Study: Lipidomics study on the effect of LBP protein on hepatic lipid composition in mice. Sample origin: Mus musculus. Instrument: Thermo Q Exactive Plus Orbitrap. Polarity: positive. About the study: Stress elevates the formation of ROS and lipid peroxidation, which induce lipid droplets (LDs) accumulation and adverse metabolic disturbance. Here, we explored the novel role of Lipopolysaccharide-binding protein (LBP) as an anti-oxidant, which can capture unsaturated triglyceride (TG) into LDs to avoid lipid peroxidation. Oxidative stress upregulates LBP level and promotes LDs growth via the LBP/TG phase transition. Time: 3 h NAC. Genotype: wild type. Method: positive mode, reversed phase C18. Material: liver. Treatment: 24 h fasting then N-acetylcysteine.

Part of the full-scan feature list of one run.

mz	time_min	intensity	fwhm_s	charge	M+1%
1757.5495	16.56	7.2e6	6	1	91
1705.5200	16.56	6.0e6	7	1	143
895.7108	16.56	4.4e6	12	1	70
212.1952	16.56	4.2e6	7	-	-
212.4397	16.56	4.0e6	7	-	-
1737.4932	16.56	2.6e6	9	-	-
271.2414	16.58	7.6e6	5	-	-
759.7217	16.58	7.3e6	7	1	66
874.3153	16.58	3.8e6	9	3	209
527.4814	16.58	3.0e6	6	-	-
210.0791	16.58	1.3e6	19	-	-
225.4471	16.60	9.0e6	8	-	-
225.2035	16.60	7.8e6	8	2	20
225.4543	16.60	5.1e6	7	-	-
603.5333	16.62	8.9e6	12	1	40
1079.9468	16.62	6.0e6	6	1	85
793.6124	16.62	5.6e6	3	-	-
301.2227	16.62	4.7e6	9	-	-
941.8279	16.62	4.4e6	16	-	-
921.7280	16.62	3.0e6	7	1	87
785.7366	16.62	2.6e6	8	-	-
912.7993	16.64	1.2e7	6	1	65
938.8138	16.64	5.7e6	12	-	-
549.4654	16.64	3.0e6	3	-	-
1783.5646	16.64	1.6e6	5	-	-
1053.9281	16.66	4.7e6	5	1	80
1008.8916	16.68	3.6e6	4	1	35
955.7701	16.68	2.8e6	5	-	-
929.7521	16.68	2.8e6	4	-	-
1034.9090	16.68	2.5e6	6	-	-
1471.0302	16.68	2.5e6	13	-	-
1002.8471	16.68	2.0e6	9	1	87
995.8797	16.68	1.7e6	8	-	-
949.8031	16.68	1.3e6	8	-	-
1451.9850	16.68	1.2e6	9	-	-
1495.0315	16.68	1.2e6	10	-	-
965.8335	16.68	9.5e5	9	-	-
1498.0520	16.68	8.5e5	10	-	-
810.7537	16.70	6.0e6	4	1	48
856.7733	16.70	2.5e6	8	-	-
782.5677	16.70	1.4e6	12	-	-
759.5718	16.70	1.3e6	9	-	-
870.7508	16.70	1.2e6	9	-	-
664.4570	16.70	8.6e5	13	-	-
764.5214	16.70	8.4e5	10	-	-
269.2108	16.70	8.1e5	9	-	-
537.4293	16.72	6.9e6	5	1	45
832.7734	16.72	5.5e6	9	1	56
806.7579	16.72	3.3e6	6	1	51
828.7786	16.72	2.7e6	8	1	69
786.5992	16.72	1.7e6	12	1	45
610.5399	16.72	1.2e6	12	-	-
814.7636	16.72	9.8e5	8	-	-
834.5980	16.72	9.0e5	10	-	-
215.6932	16.72	8.8e5	4	-	-
1315.2001	16.74	1.2e7	4	1	102
893.7546	16.74	1.0e7	4	1	71
764.7476	16.74	6.6e6	4	1	55
957.7864	16.74	4.6e6	7	1	37
867.7401	16.74	4.5e6	4	1	54
738.7324	16.74	3.3e6	7	-	-
747.7210	16.74	3.2e6	4	-	-
222.1965	16.74	2.6e6	6	-	-
920.7700	16.74	2.5e6	9	-	-
958.8215	16.74	2.3e6	9	1	86
790.7634	16.74	2.2e6	6	1	61
919.7693	16.74	2.2e6	4	-	-
589.5184	16.74	1.6e6	4	-	-
222.4474	16.74	1.5e6	4	-	-
391.2831	16.74	1.1e6	7	-	-
847.7572	16.74	1.0e6	9	-	-
680.4806	16.74	1.0e6	9	-	-
591.5337	16.74	9.7e5	8	-	-
658.5408	16.74	7.1e5	8	-	-
215.9442	16.74	6.5e5	4	-	-
886.8138	16.75	2.1e6	7	-	-
994.8768	16.75	2.0e6	4	-	-
561.5229	16.75	1.2e6	9	-	-
238.2045	16.75	8.6e5	6	-	-
523.4501	16.77	1.0e7	5	1	45
960.8341	16.77	4.7e6	6	1	80
886.8572	16.77	3.2e6	5	1	86
1036.9256	16.77	2.7e6	6	1	77
1022.9103	16.77	2.4e6	7	1	75
1470.0196	16.77	2.3e6	13	-	-
912.8737	16.77	2.2e6	4	-	-
841.7644	16.77	1.0e6	4	-	-
217.1066	16.77	8.2e5	6	-	-
896.8059	16.77	6.9e5	5	-	-
996.8944	16.79	1.0e7	5	1	69
979.8488	16.79	7.2e6	12	1	92
982.8757	16.79	4.3e6	5	-	-
231.9510	16.79	3.4e6	5	-	-
267.2101	16.79	2.7e6	5	-	-
948.7469	16.79	1.6e6	5	-	-
860.8420	16.79	1.4e6	5	-	-
231.7002	16.81	5.1e6	4	-	-
231.7076	16.81	2.5e6	5	-	-
231.9583	16.81	1.6e6	4	-	-
302.3045	16.81	7.4e5	6	-	-
274.2734	16.83	3.4e6	74	-	-
897.7285	16.83	3.1e6	16	1	57
1740.5172	16.83	2.5e6	11	-	-
920.8632	16.85	1.1e7	6	1	61
219.4541	16.85	9.2e6	6	-	-
933.8655	16.85	7.6e6	12	-	-
212.6927	16.85	7.6e6	6	-	-
212.6991	16.85	4.8e6	6	-	-
855.7377	16.85	4.8e6	6	1	65
212.9436	16.85	4.3e6	6	-	-
877.2721	16.85	2.8e6	5	1	66
1683.5350	16.87	8.6e6	4	1	112
301.2278	16.87	5.8e6	11	-	-
212.9499	16.87	3.1e6	6	-	-
1761.5804	16.88	9.5e6	5	1	152
1637.5275	16.88	5.2e6	4	1	124
834.8250	16.88	3.4e6	9	-	-
1612.5156	16.88	3.3e6	6	-	-
819.7895	16.88	1.6e6	10	-	-
232.2041	16.88	1.2e6	17	-	-
804.7799	16.90	1.3e7	9	1	77
907.7716	16.90	1.2e7	8	1	61
225.7001	16.90	1.2e7	6	2	24
575.5024	16.90	8.6e6	6	1	43
579.5339	16.90	8.3e6	5	1	40
225.7073	16.90	8.2e6	6	2	15
225.9509	16.90	8.0e6	6	-	-
601.5191	16.90	7.7e6	6	1	46
862.8580	16.90	6.7e6	8	1	62
848.8400	16.90	5.9e6	7	1	58
225.9580	16.90	4.9e6	6	-	-
808.8036	16.90	3.7e6	6	-	-
1788.5995	16.90	3.7e6	3	-	-
943.8453	16.90	3.5e6	16	-	-
829.7826	16.90	3.1e6	6	1	69
903.3037	16.90	2.2e6	8	-	-
923.7443	16.90	2.0e6	10	-	-
1767.5377	16.90	1.6e6	10	-	-
822.8263	16.92	6.5e6	5	1	42
836.8408	16.92	5.7e6	6	1	75
787.7540	16.92	4.6e6	8	1	53
301.2233	16.92	3.6e6	19	-	-
1094.9086	16.92	2.7e6	3	-	-
998.9081	16.94	2.3e6	9	1	88
940.8297	16.96	6.4e6	4	1	51
978.8448	16.96	5.0e6	4	-	-
1081.9613	16.96	3.4e6	5	1	75
1469.0153	16.96	3.1e6	10	-	-
1012.9276	16.96	2.8e6	10	1	74
600.5068	16.96	1.3e6	9	-	-
1004.8600	16.96	1.2e6	7	-	-
1495.0335	16.96	9.3e5	8	-	-
232.4556	16.96	8.5e5	10	-	-
217.1066	16.96	8.3e5	11	-	-
1010.9060	16.98	9.0e5	5	-	-
808.7721	16.99	1.0e7	5	1	59
980.8613	16.99	8.0e6	11	1	75
963.8555	16.99	3.4e6	13	-	-
869.7525	16.99	9.7e5	7	-	-
587.5389	17.01	8.3e6	5	1	37
974.9071	17.01	6.1e6	6	1	62
1134.9409	17.01	5.9e6	3	1	67
889.8394	17.01	5.7e6	4	-	-
942.8451	17.01	4.7e6	7	-	-
944.8542	17.01	3.7e6	13	-	-
895.7716	17.01	2.8e6	7	-	-
894.8434	17.01	2.7e6	13	-	-
589.5549	17.01	2.3e6	9	-	-
909.8638	17.01	2.1e6	5	-	-
591.5343	17.01	2.1e6	5	-	-
535.5078	17.01	2.1e6	7	1	40
922.8722	17.01	2.0e6	5	-	-
1038.9379	17.01	1.9e6	5	1	94
1024.9215	17.01	1.9e6	6	-	-
1006.8756	17.01	1.7e6	12	1	80
222.7007	17.01	1.6e6	5	-	-
590.5581	17.01	1.6e6	4	-	-
820.8063	17.01	1.2e6	8	-	-
844.7389	17.01	7.6e5	8	-	-
238.7086	17.01	7.5e5	5	-	-
617.5496	17.01	6.6e5	4	-	-
563.5389	17.03	8.4e6	5	1	36
561.5231	17.03	7.5e6	4	1	40
792.7799	17.03	7.5e6	4	1	47
537.5234	17.03	6.0e6	5	1	30
865.7606	17.03	3.9e6	5	1	65
843.7777	17.03	3.8e6	5	1	74
944.9029	17.03	3.3e6	4	-	-
775.7518	17.03	3.0e6	4	1	59
817.7607	17.03	2.1e6	4	1	64
1000.9261	17.03	2.1e6	8	1	73
1470.0232	17.03	2.0e6	9	1	86
215.1984	17.03	1.4e6	4	-	-
986.8527	17.03	1.1e6	7	-	-
968.8591	17.03	9.3e5	8	-	-
1449.9760	17.03	8.3e5	8	1	124
229.2051	17.03	6.8e5	4	-	-
1009.8963	17.03	6.6e5	4	-	-
765.5259	17.03	6.6e5	8	-	-
766.7630	17.05	7.9e6	6	1	53
